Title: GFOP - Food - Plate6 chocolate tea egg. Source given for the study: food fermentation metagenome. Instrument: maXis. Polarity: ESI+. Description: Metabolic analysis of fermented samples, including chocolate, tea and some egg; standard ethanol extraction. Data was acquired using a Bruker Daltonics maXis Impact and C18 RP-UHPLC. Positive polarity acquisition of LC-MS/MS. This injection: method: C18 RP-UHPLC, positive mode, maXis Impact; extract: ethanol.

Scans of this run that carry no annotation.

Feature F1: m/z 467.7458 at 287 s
{86.099, 19}
{120.083, 100}
{121.087, 13}
{132.105, 15}
{153.069, 13}
{171.079, 59}
{183.152, 65}
{211.146, 28}
{219.083, 41}
{247.083, 11}
{339.208, 45}
{340.213, 13}
{344.131, 12}
{410.243, 14}

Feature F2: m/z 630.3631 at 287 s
{70.067, 6}
{110.074, 11}
{185.171, 6}
{187.110, 44}
{215.104, 10}
{229.159, 100}
{230.163, 12}
{244.100, 7}
{344.148, 9}
{365.197, 8}
{458.202, 8}
{466.246, 6}
{494.241, 11}
{607.328, 6}

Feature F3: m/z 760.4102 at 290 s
{70.069, 9}
{110.074, 21}
{183.151, 25}
{184.077, 100}
{187.110, 49}
{211.147, 15}
{215.107, 16}
{217.122, 51}
{218.125, 9}
{251.154, 10}
{314.176, 80}
{315.181, 17}
{458.195, 8}
{708.349, 9}

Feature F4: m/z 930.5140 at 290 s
{143.121, 39}
{233.132, 72}
{245.190, 37}
{261.127, 54}
{613.813, 48}
{649.332, 100}
{649.833, 58}
{722.868, 41}
{734.386, 45}
{734.886, 41}
{807.920, 39}
{844.958, 64}
{845.460, 58}
{930.511, 50}

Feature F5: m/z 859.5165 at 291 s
{169.137, 67}
{197.131, 42}
{230.116, 67}
{258.112, 73}
{437.213, 36}
{441.315, 39}
{567.321, 30}
{615.880, 35}
{730.964, 50}
{731.463, 37}
{731.967, 29}
{850.510, 34}
{851.010, 42}
{859.517, 100}

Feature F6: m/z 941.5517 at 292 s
{136.078, 31}
{181.101, 19}
{231.175, 13}
{292.134, 62}
{421.180, 53}
{441.315, 23}
{617.302, 12}
{730.389, 18}
{730.963, 18}
{731.468, 15}
{825.967, 16}
{826.469, 14}
{882.509, 13}
{941.552, 100}

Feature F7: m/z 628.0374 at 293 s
{86.099, 33}
{118.089, 11}
{136.078, 100}
{169.137, 29}
{181.102, 55}
{183.152, 13}
{197.133, 19}
{231.175, 37}
{258.114, 12}
{275.106, 18}
{292.135, 78}
{293.139, 12}
{421.180, 36}
{510.812, 11}

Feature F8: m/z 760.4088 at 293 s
{120.083, 10}
{166.090, 11}
{184.077, 100}
{199.110, 28}
{217.127, 8}
{227.106, 82}
{228.109, 8}
{265.158, 26}
{298.182, 10}
{314.175, 15}
{326.179, 34}
{491.258, 41}
{492.261, 10}
{735.382, 8}

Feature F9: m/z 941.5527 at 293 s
{136.079, 43}
{181.101, 29}
{197.132, 16}
{211.148, 16}
{231.175, 18}
{292.135, 88}
{421.180, 67}
{441.315, 29}
{730.391, 19}
{730.966, 20}
{731.468, 17}
{825.967, 17}
{826.470, 16}
{941.553, 100}

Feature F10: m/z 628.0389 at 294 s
{70.068, 13}
{86.099, 31}
{136.078, 100}
{169.137, 26}
{181.101, 57}
{183.154, 18}
{197.134, 16}
{231.174, 28}
{258.112, 11}
{264.140, 11}
{275.108, 16}
{292.135, 74}
{293.137, 13}
{421.180, 32}

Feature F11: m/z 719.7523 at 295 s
{86.099, 65}
{230.143, 34}
{231.175, 100}
{327.176, 57}
{355.171, 49}
{357.188, 60}
{367.173, 49}
{385.183, 59}
{483.232, 33}
{513.248, 37}
{577.532, 39}
{612.276, 42}
{642.285, 49}
{711.411, 35}

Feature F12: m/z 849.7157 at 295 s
{110.074, 7}
{120.083, 11}
{147.079, 7}
{244.134, 45}
{245.136, 8}
{251.155, 6}
{296.165, 6}
{341.189, 100}
{342.192, 19}
{365.201, 34}
{366.203, 6}
{395.237, 9}
{478.287, 20}
{526.280, 6}

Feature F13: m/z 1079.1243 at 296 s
{355.173, 36}
{357.188, 46}
{367.174, 51}
{385.184, 73}
{441.317, 70}
{513.244, 50}
{612.278, 65}
{624.278, 41}
{642.290, 95}
{1037.103, 35}
{1051.605, 100}
{1052.108, 86}
{1052.607, 72}
{1079.126, 36}

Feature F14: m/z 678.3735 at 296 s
{120.083, 16}
{166.090, 22}
{199.112, 40}
{227.107, 100}
{228.110, 13}
{265.159, 26}
{326.178, 36}
{359.713, 17}
{491.260, 32}
{522.327, 12}
{550.325, 17}
{593.370, 15}
{621.362, 75}
{622.365, 27}

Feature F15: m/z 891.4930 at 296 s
{120.084, 11}
{173.132, 9}
{227.108, 13}
{244.134, 38}
{245.122, 8}
{314.178, 11}
{326.177, 9}
{341.189, 100}
{342.194, 23}
{395.239, 8}
{475.233, 18}
{583.334, 15}
{725.431, 17}
{726.436, 10}

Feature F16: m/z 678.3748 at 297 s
{70.068, 14}
{120.083, 17}
{166.089, 25}
{199.112, 47}
{227.107, 100}
{265.160, 24}
{326.177, 32}
{359.713, 16}
{491.260, 30}
{522.329, 14}
{550.325, 18}
{593.369, 15}
{621.363, 67}
{622.366, 27}

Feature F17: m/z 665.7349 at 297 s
{86.099, 66}
{101.074, 28}
{136.079, 100}
{169.137, 38}
{183.153, 28}
{197.133, 31}
{230.119, 29}
{231.175, 85}
{249.165, 89}
{258.114, 67}
{277.159, 44}
{292.135, 36}
{405.222, 70}
{534.267, 47}

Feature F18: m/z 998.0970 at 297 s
{249.165, 18}
{258.114, 25}
{277.160, 14}
{405.222, 40}
{441.316, 21}
{534.267, 42}
{535.270, 12}
{730.966, 14}
{843.478, 15}
{882.512, 15}
{883.013, 13}
{939.056, 11}
{939.557, 11}
{998.097, 100}

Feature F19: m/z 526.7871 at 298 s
{120.083, 100}
{141.104, 12}
{166.089, 32}
{169.102, 22}
{199.112, 28}
{217.137, 42}
{219.153, 42}
{227.108, 55}
{245.133, 37}
{247.149, 28}
{316.172, 13}
{318.188, 14}
{326.178, 13}
{471.233, 17}

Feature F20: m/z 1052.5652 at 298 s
{227.107, 25}
{245.132, 15}
{326.178, 35}
{471.234, 15}
{491.260, 100}
{492.262, 27}
{562.315, 15}
{570.304, 19}
{735.386, 79}
{736.389, 37}
{806.424, 22}
{807.427, 13}
{887.484, 14}
{1052.566, 61}

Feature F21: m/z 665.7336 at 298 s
{86.099, 76}
{101.074, 40}
{136.078, 95}
{169.137, 39}
{183.153, 26}
{197.132, 24}
{230.118, 25}
{231.175, 73}
{249.164, 100}
{258.113, 52}
{277.160, 45}
{292.134, 32}
{405.221, 63}
{534.265, 40}

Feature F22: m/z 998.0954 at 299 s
{249.164, 23}
{258.113, 36}
{277.159, 19}
{405.220, 51}
{406.223, 13}
{441.315, 29}
{534.267, 51}
{535.268, 15}
{730.391, 14}
{730.966, 16}
{843.476, 17}
{882.510, 16}
{883.010, 14}
{998.096, 100}

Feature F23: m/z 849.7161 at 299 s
{110.075, 6}
{120.083, 11}
{147.079, 8}
{244.134, 41}
{245.135, 7}
{251.154, 7}
{278.156, 6}
{341.189, 100}
{342.191, 19}
{365.201, 35}
{366.203, 7}
{395.237, 8}
{478.286, 20}
{526.279, 6}

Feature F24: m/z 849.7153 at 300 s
{110.074, 7}
{120.083, 14}
{147.079, 9}
{244.134, 47}
{245.135, 8}
{251.155, 7}
{278.156, 7}
{296.166, 8}
{341.189, 100}
{342.191, 20}
{365.200, 40}
{366.204, 9}
{395.236, 10}
{478.286, 20}

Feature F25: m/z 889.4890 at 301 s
{173.132, 67}
{174.135, 7}
{187.148, 17}
{201.127, 32}
{215.143, 10}
{217.122, 27}
{284.165, 18}
{302.177, 24}
{314.177, 100}
{315.180, 18}
{341.188, 9}
{397.252, 7}
{884.735, 6}
{884.984, 7}

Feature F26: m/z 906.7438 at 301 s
{120.084, 10}
{147.079, 7}
{244.133, 44}
{245.134, 8}
{278.153, 6}
{296.163, 6}
{314.177, 9}
{341.189, 100}
{342.191, 22}
{343.169, 5}
{395.235, 7}
{565.319, 7}
{593.314, 9}
{706.399, 10}

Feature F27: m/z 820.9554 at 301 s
{120.083, 14}
{183.154, 8}
{211.147, 8}
{223.160, 12}
{234.126, 9}
{244.134, 56}
{245.136, 11}
{251.154, 55}
{296.167, 8}
{341.188, 100}
{342.191, 18}
{364.242, 40}
{365.245, 9}
{395.234, 14}

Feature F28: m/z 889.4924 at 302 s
{86.099, 6}
{110.074, 7}
{173.133, 71}
{174.136, 7}
{187.149, 19}
{201.128, 33}
{215.144, 9}
{217.123, 33}
{284.167, 16}
{302.178, 22}
{314.178, 100}
{315.181, 16}
{363.186, 6}
{397.252, 6}

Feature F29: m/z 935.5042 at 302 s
{120.084, 8}
{147.080, 7}
{201.129, 7}
{234.114, 6}
{244.134, 35}
{245.135, 7}
{278.158, 5}
{296.168, 5}
{300.198, 5}
{341.190, 100}
{342.192, 21}
{395.237, 7}
{708.350, 7}
{821.437, 5}

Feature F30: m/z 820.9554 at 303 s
{86.099, 14}
{110.074, 13}
{120.084, 39}
{136.079, 17}
{147.080, 18}
{217.137, 14}
{244.134, 57}
{245.138, 16}
{251.155, 59}
{296.167, 13}
{341.188, 100}
{342.193, 29}
{364.241, 50}
{365.246, 16}

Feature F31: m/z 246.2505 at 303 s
{70.070, 5}
{88.079, 9}
{106.090, 12}
{184.211, 3}
{202.228, 6}
{228.239, 20}
{246.250, 100}

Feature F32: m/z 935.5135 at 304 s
{120.084, 10}
{136.079, 6}
{147.081, 8}
{201.130, 5}
{217.142, 7}
{244.137, 28}
{245.136, 6}
{300.202, 6}
{341.193, 100}
{342.196, 21}
{395.242, 6}
{526.288, 8}
{708.348, 6}
{821.443, 7}

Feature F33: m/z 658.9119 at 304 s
{159.097, 26}
{183.155, 28}
{188.076, 72}
{205.104, 55}
{211.151, 45}
{251.159, 100}
{292.137, 67}
{324.236, 21}
{336.226, 21}
{364.246, 96}
{365.249, 22}
{376.211, 25}
{574.388, 57}
{575.389, 20}

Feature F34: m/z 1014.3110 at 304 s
{86.100, 14}
{120.085, 24}
{136.081, 20}
{169.139, 16}
{197.136, 16}
{231.178, 20}
{244.135, 25}
{258.117, 19}
{341.193, 100}
{342.194, 26}
{421.186, 16}
{441.320, 14}
{730.976, 19}
{731.477, 13}

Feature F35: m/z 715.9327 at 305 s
{159.096, 18}
{188.077, 56}
{205.103, 50}
{211.151, 28}
{292.138, 68}
{365.205, 100}
{366.207, 19}
{393.249, 37}
{393.750, 21}
{402.189, 21}
{478.292, 78}
{479.296, 21}
{688.435, 57}
{689.438, 24}

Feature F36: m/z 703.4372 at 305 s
{86.100, 82}
{118.090, 22}
{136.080, 100}
{169.138, 27}
{181.103, 39}
{183.154, 34}
{199.186, 74}
{227.182, 85}
{231.177, 85}
{258.117, 43}
{292.139, 80}
{390.253, 22}
{421.184, 43}
{647.359, 46}

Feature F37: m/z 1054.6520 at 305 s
{136.080, 34}
{199.187, 21}
{227.183, 38}
{231.178, 17}
{258.117, 19}
{292.139, 45}
{390.250, 18}
{421.184, 42}
{441.319, 38}
{518.313, 25}
{534.274, 19}
{647.359, 66}
{648.362, 25}
{1054.650, 100}

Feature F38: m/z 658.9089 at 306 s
{159.097, 29}
{188.077, 76}
{205.103, 70}
{211.150, 58}
{223.162, 23}
{251.158, 100}
{292.139, 58}
{324.241, 33}
{364.246, 99}
{365.249, 21}
{376.207, 21}
{402.196, 21}
{574.385, 61}
{575.393, 22}

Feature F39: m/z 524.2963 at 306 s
{86.100, 44}
{120.085, 82}
{132.106, 32}
{171.082, 67}
{183.155, 60}
{200.110, 20}
{211.150, 41}
{219.087, 62}
{247.083, 23}
{339.213, 100}
{340.217, 22}
{344.136, 19}
{347.181, 18}
{410.252, 55}

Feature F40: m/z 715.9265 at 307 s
{110.074, 21}
{159.096, 17}
{188.075, 49}
{205.102, 47}
{211.149, 28}
{292.135, 59}
{347.192, 20}
{365.201, 100}
{366.206, 22}
{393.246, 38}
{402.186, 20}
{478.288, 67}
{688.429, 51}
{689.433, 22}

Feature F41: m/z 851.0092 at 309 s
{120.084, 18}
{173.133, 48}
{187.148, 15}
{200.143, 17}
{201.128, 23}
{244.134, 53}
{245.137, 9}
{284.167, 9}
{302.176, 12}
{341.189, 100}
{342.192, 22}
{395.239, 9}
{437.212, 10}
{583.338, 15}

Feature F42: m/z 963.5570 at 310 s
{136.079, 77}
{169.137, 60}
{197.132, 55}
{231.175, 100}
{292.135, 45}
{299.214, 70}
{441.316, 57}
{730.967, 45}
{798.436, 63}
{871.974, 58}
{872.475, 58}
{928.515, 84}
{929.018, 89}
{929.518, 56}

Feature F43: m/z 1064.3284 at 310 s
{120.083, 4}
{147.080, 4}
{173.133, 10}
{201.128, 7}
{244.134, 23}
{245.136, 5}
{284.166, 3}
{302.178, 6}
{341.189, 100}
{342.193, 20}
{395.237, 4}
{488.261, 6}
{526.280, 5}
{673.350, 4}

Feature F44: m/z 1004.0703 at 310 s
{120.084, 50}
{136.078, 79}
{169.137, 63}
{197.132, 67}
{231.175, 100}
{258.113, 45}
{292.136, 51}
{326.178, 35}
{341.190, 39}
{421.185, 44}
{441.316, 50}
{615.884, 36}
{730.967, 57}
{731.470, 51}

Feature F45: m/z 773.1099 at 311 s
{86.099, 51}
{120.085, 80}
{136.079, 100}
{169.137, 45}
{183.154, 30}
{197.133, 34}
{200.144, 54}
{227.108, 35}
{231.175, 51}
{258.114, 27}
{292.134, 35}
{299.215, 58}
{583.336, 41}
{762.922, 28}

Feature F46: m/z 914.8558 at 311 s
{173.133, 30}
{227.107, 76}
{326.176, 45}
{340.168, 44}
{341.185, 40}
{453.255, 60}
{455.276, 45}
{475.231, 98}
{583.334, 100}
{584.343, 38}
{635.367, 33}
{638.366, 40}
{653.374, 93}
{654.378, 38}

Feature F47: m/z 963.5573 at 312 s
{86.099, 43}
{136.079, 78}
{169.138, 59}
{197.133, 53}
{231.175, 100}
{258.114, 43}
{292.135, 45}
{299.214, 66}
{441.316, 56}
{798.438, 48}
{871.969, 47}
{872.475, 48}
{928.515, 72}
{929.018, 75}

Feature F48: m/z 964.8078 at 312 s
{136.079, 72}
{169.137, 60}
{197.133, 54}
{231.175, 100}
{258.113, 45}
{292.134, 48}
{299.214, 60}
{441.316, 50}
{798.435, 42}
{871.974, 45}
{872.475, 45}
{928.516, 63}
{929.018, 70}
{929.518, 40}

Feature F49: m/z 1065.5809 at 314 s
{120.084, 4}
{147.079, 3}
{173.132, 8}
{201.128, 6}
{244.135, 22}
{245.135, 5}
{284.166, 3}
{302.178, 6}
{341.189, 100}
{342.192, 18}
{395.236, 5}
{488.259, 6}
{526.280, 5}
{673.352, 4}

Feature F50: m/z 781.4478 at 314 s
{159.095, 100}
{211.149, 25}
{242.156, 17}
{246.128, 35}
{274.125, 47}
{319.118, 30}
{336.143, 36}
{365.201, 72}
{393.247, 37}
{393.747, 16}
{478.286, 58}
{479.290, 21}
{688.426, 54}
{689.429, 19}

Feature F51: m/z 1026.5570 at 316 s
{136.079, 18}
{173.132, 35}
{201.127, 82}
{217.138, 15}
{227.109, 13}
{245.135, 15}
{300.198, 100}
{301.200, 17}
{340.168, 14}
{392.200, 13}
{453.256, 15}
{463.265, 21}
{475.233, 30}
{583.333, 14}

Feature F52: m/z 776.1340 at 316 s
{86.099, 32}
{120.084, 17}
{136.079, 16}
{183.154, 15}
{191.122, 37}
{211.149, 14}
{219.118, 85}
{231.175, 51}
{292.136, 19}
{332.204, 100}
{333.207, 20}
{421.182, 15}
{445.291, 37}
{608.357, 13}

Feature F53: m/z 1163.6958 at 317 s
{219.118, 28}
{332.204, 75}
{333.207, 14}
{421.181, 11}
{441.317, 29}
{445.290, 47}
{446.293, 11}
{608.357, 27}
{736.419, 20}
{865.463, 51}
{866.466, 24}
{1151.717, 24}
{1152.718, 13}
{1163.695, 100}

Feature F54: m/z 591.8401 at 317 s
{70.068, 9}
{86.099, 32}
{120.084, 100}
{136.079, 67}
{169.137, 26}
{181.101, 15}
{191.123, 87}
{192.125, 16}
{199.186, 21}
{219.117, 54}
{233.169, 14}
{249.166, 12}
{292.135, 14}
{332.203, 36}

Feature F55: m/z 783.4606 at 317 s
{86.099, 33}
{120.084, 31}
{136.079, 16}
{183.152, 11}
{191.122, 58}
{211.148, 15}
{219.118, 100}
{220.122, 13}
{231.175, 53}
{261.165, 10}
{292.136, 12}
{332.204, 97}
{333.205, 16}
{445.288, 23}

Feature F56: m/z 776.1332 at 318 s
{86.099, 35}
{120.084, 20}
{136.078, 18}
{183.152, 13}
{191.122, 39}
{211.148, 12}
{219.117, 91}
{231.175, 45}
{258.114, 12}
{292.135, 20}
{332.204, 100}
{333.206, 20}
{421.182, 13}
{445.290, 31}

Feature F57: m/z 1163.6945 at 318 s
{219.117, 36}
{332.204, 100}
{333.207, 19}
{421.181, 15}
{441.316, 33}
{445.291, 53}
{446.294, 14}
{608.356, 28}
{736.417, 22}
{865.463, 50}
{866.468, 23}
{1151.715, 22}
{1152.718, 15}
{1163.695, 86}

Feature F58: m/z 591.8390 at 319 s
{86.099, 22}
{120.083, 100}
{136.079, 58}
{169.137, 20}
{181.101, 25}
{191.122, 69}
{199.185, 13}
{219.117, 59}
{233.167, 11}
{249.166, 12}
{261.163, 10}
{292.137, 14}
{332.204, 19}
{500.736, 11}

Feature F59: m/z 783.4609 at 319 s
{70.069, 17}
{86.100, 28}
{120.084, 43}
{136.078, 28}
{191.123, 73}
{211.147, 18}
{219.119, 94}
{231.174, 61}
{332.205, 100}
{333.202, 17}
{421.182, 17}
{441.312, 18}
{445.292, 40}
{741.954, 21}

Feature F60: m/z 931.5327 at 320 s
{136.079, 62}
{143.121, 83}
{169.137, 47}
{197.132, 47}
{231.174, 100}
{233.134, 76}
{261.128, 48}
{441.316, 45}
{613.816, 48}
{649.334, 74}
{649.836, 66}
{722.870, 48}
{723.372, 46}
{779.415, 47}

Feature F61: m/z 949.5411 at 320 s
{173.132, 7}
{201.127, 11}
{245.119, 100}
{246.122, 10}
{300.198, 20}
{340.168, 14}
{342.189, 13}
{453.254, 10}
{455.275, 12}
{583.335, 33}
{584.339, 10}
{638.363, 13}
{827.445, 19}
{828.447, 8}

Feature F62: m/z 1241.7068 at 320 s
{441.317, 100}
{649.335, 76}
{730.966, 69}
{731.470, 69}
{734.389, 70}
{734.892, 58}
{807.927, 63}
{864.468, 83}
{864.969, 72}
{921.008, 63}
{921.511, 63}
{1131.087, 58}
{1131.595, 78}
{1151.714, 78}

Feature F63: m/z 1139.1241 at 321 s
{173.133, 34}
{201.128, 33}
{284.166, 11}
{302.178, 34}
{323.180, 26}
{392.201, 35}
{410.212, 31}
{491.271, 36}
{492.275, 11}
{509.281, 14}
{526.280, 17}
{543.319, 14}
{640.380, 100}
{641.384, 29}

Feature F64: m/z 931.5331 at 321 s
{86.098, 51}
{136.079, 59}
{143.121, 75}
{171.117, 52}
{231.176, 100}
{233.133, 55}
{261.129, 57}
{292.137, 44}
{441.316, 45}
{613.815, 53}
{649.336, 76}
{649.837, 65}
{722.868, 58}
{779.411, 53}

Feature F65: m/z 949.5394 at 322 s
{201.127, 14}
{226.125, 8}
{245.118, 100}
{246.121, 10}
{251.156, 12}
{300.199, 20}
{340.168, 20}
{342.188, 10}
{364.242, 10}
{453.261, 10}
{455.275, 13}
{583.337, 31}
{638.364, 9}
{827.441, 18}

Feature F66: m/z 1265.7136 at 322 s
{245.118, 100}
{246.120, 12}
{300.197, 10}
{340.169, 10}
{342.187, 8}
{373.181, 8}
{455.273, 12}
{583.337, 48}
{584.341, 17}
{638.364, 14}
{827.446, 37}
{828.450, 15}
{1032.629, 17}
{1033.632, 11}

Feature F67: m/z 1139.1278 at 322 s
{120.082, 22}
{173.132, 51}
{201.127, 20}
{231.174, 15}
{302.178, 17}
{323.178, 35}
{341.190, 20}
{392.202, 43}
{393.207, 16}
{410.210, 39}
{491.274, 33}
{543.321, 19}
{640.377, 100}
{641.382, 43}

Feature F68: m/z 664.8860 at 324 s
{199.112, 6}
{217.137, 6}
{227.110, 10}
{351.217, 6}
{549.981, 5}
{622.042, 100}
{623.046, 10}
{646.907, 5}

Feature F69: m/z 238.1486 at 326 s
{94.067, 7}
{109.069, 13}
{119.087, 4}
{135.107, 9}
{136.115, 25}
{137.101, 8}
{148.080, 18}
{150.130, 9}
{178.126, 100}
{179.129, 10}
{238.146, 12}

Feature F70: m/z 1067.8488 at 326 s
{201.128, 46}
{300.198, 100}
{326.177, 40}
{340.168, 68}
{341.185, 62}
{453.254, 51}
{455.273, 39}
{463.263, 38}
{583.335, 81}
{638.362, 57}
{933.560, 49}
{968.536, 43}
{1032.632, 73}
{1033.632, 53}

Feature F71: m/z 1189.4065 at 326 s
{173.132, 84}
{201.126, 70}
{219.139, 42}
{302.177, 48}
{323.180, 72}
{332.225, 28}
{392.199, 100}
{410.209, 57}
{491.270, 86}
{509.284, 45}
{622.365, 38}
{840.498, 84}
{841.505, 33}
{1081.590, 27}

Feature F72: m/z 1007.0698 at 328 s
{201.127, 29}
{227.107, 65}
{249.133, 29}
{300.198, 62}
{326.178, 51}
{340.168, 55}
{342.188, 30}
{453.256, 43}
{463.268, 25}
{475.232, 100}
{476.236, 32}
{583.337, 80}
{584.340, 35}
{638.365, 40}

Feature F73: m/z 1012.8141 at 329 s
{197.133, 28}
{201.128, 43}
{227.107, 60}
{249.133, 27}
{296.205, 27}
{300.199, 78}
{326.178, 49}
{340.171, 49}
{453.255, 31}
{455.276, 39}
{463.265, 27}
{475.231, 100}
{583.335, 60}
{638.367, 27}

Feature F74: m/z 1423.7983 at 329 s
{300.201, 29}
{326.178, 44}
{583.334, 100}
{584.336, 29}
{613.313, 32}
{638.365, 72}
{639.368, 29}
{707.394, 31}
{718.359, 64}
{933.558, 27}
{1032.634, 55}
{1033.638, 36}
{1300.687, 56}
{1301.698, 39}

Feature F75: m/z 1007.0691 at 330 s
{201.127, 35}
{227.108, 72}
{249.132, 34}
{300.198, 60}
{326.179, 44}
{340.169, 48}
{342.186, 25}
{453.254, 30}
{455.275, 30}
{463.266, 31}
{475.232, 100}
{583.337, 93}
{584.339, 28}
{638.362, 43}

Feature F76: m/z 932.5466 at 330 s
{136.078, 100}
{169.137, 57}
{183.153, 41}
{197.132, 65}
{211.149, 56}
{231.175, 89}
{258.115, 60}
{292.135, 61}
{441.316, 43}
{667.859, 43}
{730.966, 43}
{801.453, 51}
{914.538, 59}
{915.539, 40}

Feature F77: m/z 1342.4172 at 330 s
{227.107, 28}
{326.179, 29}
{340.170, 12}
{455.274, 14}
{475.233, 100}
{476.236, 26}
{583.337, 62}
{584.339, 16}
{638.364, 21}
{707.395, 11}
{1032.627, 23}
{1033.627, 13}
{1057.561, 36}
{1058.562, 22}

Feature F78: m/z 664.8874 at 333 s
{120.084, 7}
{199.111, 6}
{204.141, 6}
{217.131, 5}
{227.107, 11}
{338.716, 6}
{519.317, 5}
{549.654, 11}
{622.040, 100}
{623.046, 13}
{646.903, 11}

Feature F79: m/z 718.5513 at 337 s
{123.118, 4}
{239.244, 5}
{265.260, 10}
{577.529, 100}
{578.535, 54}
{579.536, 12}

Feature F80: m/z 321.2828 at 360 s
{127.078, 4}
{139.074, 5}
{209.155, 100}
{210.160, 17}
{321.283, 17}

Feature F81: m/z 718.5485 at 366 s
{109.102, 3}
{111.120, 2}
{123.117, 3}
{135.006, 2}
{135.121, 3}
{239.234, 6}
{265.258, 9}
{282.284, 3}
{308.305, 5}
{313.277, 3}
{339.297, 3}
{577.530, 100}
{578.531, 44}
{579.539, 11}

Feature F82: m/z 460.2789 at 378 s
{107.088, 10}
{119.088, 100}
{120.092, 12}
{129.055, 8}
{135.083, 56}
{136.089, 12}
{281.146, 3}
{415.220, 4}

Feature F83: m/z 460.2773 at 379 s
{107.088, 10}
{119.088, 100}
{120.091, 13}
{129.057, 4}
{133.067, 7}
{135.084, 55}
{136.087, 5}

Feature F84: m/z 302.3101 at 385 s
{88.079, 4}
{102.095, 6}
{106.088, 8}
{258.286, 11}
{284.299, 10}
{302.312, 100}

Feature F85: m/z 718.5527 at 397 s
{95.091, 3}
{109.103, 4}
{111.120, 2}
{239.241, 5}
{247.249, 4}
{265.255, 8}
{266.262, 3}
{308.298, 14}
{313.277, 7}
{339.293, 4}
{577.529, 100}
{578.530, 45}
{579.534, 9}

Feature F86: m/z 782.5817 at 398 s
{146.984, 79}
{164.998, 10}
{184.075, 43}
{504.354, 12}
{577.528, 32}
{578.529, 8}
{599.507, 46}
{600.512, 21}
{601.517, 8}
{723.508, 62}
{724.503, 23}
{725.519, 8}
{780.063, 8}
{782.580, 100}

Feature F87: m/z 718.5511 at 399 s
{97.104, 3}
{109.105, 3}
{111.119, 3}
{123.120, 4}
{239.240, 8}
{247.251, 2}
{265.259, 6}
{308.299, 6}
{313.282, 3}
{339.293, 3}
{577.531, 100}
{578.533, 43}
{579.535, 11}
{580.543, 2}

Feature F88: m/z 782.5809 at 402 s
{86.099, 13}
{146.984, 81}
{184.076, 57}
{467.256, 8}
{478.343, 10}
{504.352, 13}
{577.525, 28}
{578.533, 10}
{599.511, 58}
{600.514, 22}
{723.508, 72}
{724.505, 27}
{725.503, 7}
{782.578, 100}

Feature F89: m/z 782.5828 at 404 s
{86.101, 9}
{146.984, 96}
{164.995, 11}
{184.077, 59}
{478.345, 8}
{504.362, 13}
{577.530, 37}
{578.529, 13}
{599.509, 60}
{600.514, 27}
{723.507, 69}
{724.506, 29}
{780.066, 10}
{782.580, 100}

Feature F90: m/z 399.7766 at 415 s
{125.003, 16}
{163.019, 25}
{181.026, 6}
{184.073, 14}
{216.981, 8}
{295.202, 6}
{313.210, 8}
{314.215, 7}
{321.214, 19}
{331.220, 29}
{339.225, 100}
{340.231, 25}
{357.237, 31}
{358.245, 11}

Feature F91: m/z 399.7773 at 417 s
{86.102, 10}
{125.001, 10}
{163.020, 19}
{184.077, 9}
{296.299, 8}
{313.213, 12}
{321.214, 11}
{322.219, 8}
{331.224, 36}
{332.225, 9}
{339.227, 100}
{340.229, 27}
{357.235, 47}
{358.238, 12}
